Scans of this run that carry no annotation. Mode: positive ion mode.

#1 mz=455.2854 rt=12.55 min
mass = 184.178,259.054,308.990,310.197,311.287,312.221,313.255,314.284,327.084,336.053,375.928,376.921,408.897,411.161,430.679,436.156,449.383,452.474
I(rel) = 15,7,5,10,12,100,46,10,7,6,5,6,8,6,6,9,5,61

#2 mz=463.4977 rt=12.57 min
mass = 180.936,234.928,262.053,311.084,336.990,355.084,355.995,356.928,361.085,390.772,417.014,429.178,430.428,435.096,438.991,444.309,445.106,446.255
I(rel) = 25,31,16,16,25,100,55,20,17,18,33,19,34,17,15,20,22,32

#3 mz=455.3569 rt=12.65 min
mass = 173.168,293.837,310.169,311.116,311.962,312.337,313.299,313.686,314.272,316.055,316.990,372.015,394.053,412.983,435.121,437.123,446.242,451.054
I(rel) = 15,18,14,15,17,100,100,18,21,17,13,17,14,23,20,22,15,17

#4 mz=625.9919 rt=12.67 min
mass = 221.897,283.132,382.995,416.774,453.902,460.988,465.240,477.119,478.177,483.056,491.238,497.059,542.111,543.108,545.092,550.411,561.486,608.395
I(rel) = 22,26,22,31,21,26,21,100,25,29,35,25,46,87,38,24,33,33

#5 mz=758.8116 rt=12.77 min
mass = 501.300,502.161,529.173,552.216,573.438,601.474,610.865,617.444,618.564,655.589,671.425,672.628,711.303,738.318,739.289,739.463,740.369,741.570
I(rel) = 100,36,31,26,26,68,29,48,39,33,31,45,26,49,69,25,38,36

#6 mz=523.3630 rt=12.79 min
mass = 305.115,365.128,366.092,366.225,381.173,403.102,404.126,463.172,464.147
I(rel) = 2,26,4,1,5,14,6,100,23

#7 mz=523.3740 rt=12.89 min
mass = 256.022,268.025,339.087,365.139,380.022,383.272,389.147,409.298,433.141,441.158,463.174,464.235,465.210,478.403,498.600,503.322,504.257,505.293
I(rel) = 6,7,5,17,12,6,7,9,7,7,100,17,6,6,11,5,7,15

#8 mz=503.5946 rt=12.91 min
mass = 188.887,214.157,220.120,222.772,279.084,338.975,339.982,377.116,418.022,418.998,419.980,420.351,421.063,422.034,428.085,470.405,485.136,501.342
I(rel) = 5,4,4,4,3,100,8,4,6,4,5,6,53,19,3,3,4,7

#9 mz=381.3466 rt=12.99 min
mass = 151.021,158.991,170.959,201.008,239.210,251.147,253.083,254.178,279.990,283.053,295.147,296.241,309.117,320.991,323.116,360.993,362.022,363.178
I(rel) = 37,51,42,39,75,43,100,92,29,95,37,45,33,34,71,63,33,32

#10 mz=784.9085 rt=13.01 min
mass = 341.025,375.213,423.037,526.309,567.724,568.270,568.846,601.882,607.607,608.490,609.552,734.306,734.516,735.507,764.485,765.534,766.542,774.504
I(rel) = 23,41,21,33,23,19,24,36,87,19,20,32,40,47,100,47,23,24

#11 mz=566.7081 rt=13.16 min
mass = 341.170,342.103,359.169,386.059,387.073,388.064,398.951,415.002,415.993,434.127,435.013,507.159,509.336,532.335,533.237,534.380,535.356,549.032
I(rel) = 69,14,4,6,100,26,4,4,4,6,4,9,3,37,5,4,4,4

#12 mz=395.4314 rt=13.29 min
mass = 237.043,241.065,251.066,252.013,253.069,269.075,271.145,283.108,293.100,294.022,297.080,307.072,311.083,312.100,325.069,335.137,377.173,378.154
I(rel) = 8,9,37,10,16,43,12,9,47,8,7,17,100,26,17,8,97,21

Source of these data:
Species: Fungi
Acquired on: amaZon X
Preparation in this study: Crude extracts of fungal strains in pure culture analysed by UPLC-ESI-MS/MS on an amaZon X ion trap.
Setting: root endosphere isolate
Material: crude extract of pure fungal culture
Method: UPLC-ESI-MS/MS, amaZon X
Dataset: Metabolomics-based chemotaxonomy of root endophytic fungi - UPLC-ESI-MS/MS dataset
